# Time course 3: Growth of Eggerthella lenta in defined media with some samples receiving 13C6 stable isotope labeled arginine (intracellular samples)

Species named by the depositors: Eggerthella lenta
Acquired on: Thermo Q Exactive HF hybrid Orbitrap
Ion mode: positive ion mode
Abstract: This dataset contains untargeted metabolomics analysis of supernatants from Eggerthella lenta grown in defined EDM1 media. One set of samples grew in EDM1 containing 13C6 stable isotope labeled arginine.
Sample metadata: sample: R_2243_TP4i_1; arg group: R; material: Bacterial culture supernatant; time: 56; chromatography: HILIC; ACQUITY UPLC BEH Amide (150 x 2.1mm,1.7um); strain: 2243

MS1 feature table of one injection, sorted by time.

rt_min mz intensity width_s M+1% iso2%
6.24 72.0809 7.2e5 4 - -
6.24 73.0762 3.8e5 8 - -
6.24 194.1388 5.7e4 17 - -
6.25 74.0983 3.2e5 7 - -
6.25 186.0587 6.5e4 3 - -
6.25 209.9459 5.9e4 39 - -
6.25 78.0422 5.2e4 4 - -
6.25 226.1270 4.3e4 11 - -
6.26 207.1128 4.3e4 4 - -
6.27 214.1122 2.8e5 21 - -
6.27 215.1050 1.2e5 10 - -
6.27 196.1512 7.0e4 20 - -
6.27 256.1002 5.9e4 4 - -
6.28 102.1278 5.2e5 17 - -
6.28 214.1088 3.9e5 7 - -
6.28 225.1233 3.2e5 8 - -
6.28 198.1768 2.6e5 5 - -
6.28 214.0352 2.1e5 7 - -
6.28 196.2194 6.8e4 26 - -
6.28 193.9299 5.5e4 32 - -
6.28 241.2281 5.3e4 70 - -
6.29 208.1542 2.0e5 4 - -
6.29 208.0966 7.1e4 3 - -
6.29 200.0743 6.8e4 15 - -
6.30 214.0497 7.2e4 9 - -
6.30 234.1152 6.2e4 27 - -
6.30 159.0267 6.0e4 20 - -
6.30 228.2326 4.8e4 11 - -
6.31 72.0809 7.1e5 5 - -
6.31 128.1184 4.5e5 50 - -
6.31 73.0761 3.8e5 7 - -
6.31 150.0584 1.1e5 35 - -
6.32 97.9689 6.5e5 4 - -
6.32 214.1458 3.1e5 15 - -
6.32 198.1768 2.2e5 2 - -
6.32 88.0951 2.1e5 8 - -
6.32 120.1037 1.9e5 12 - -
6.32 74.0940 1.7e5 15 - -
6.32 197.1682 8.5e4 4 - -
6.32 233.1218 5.3e4 9 - -
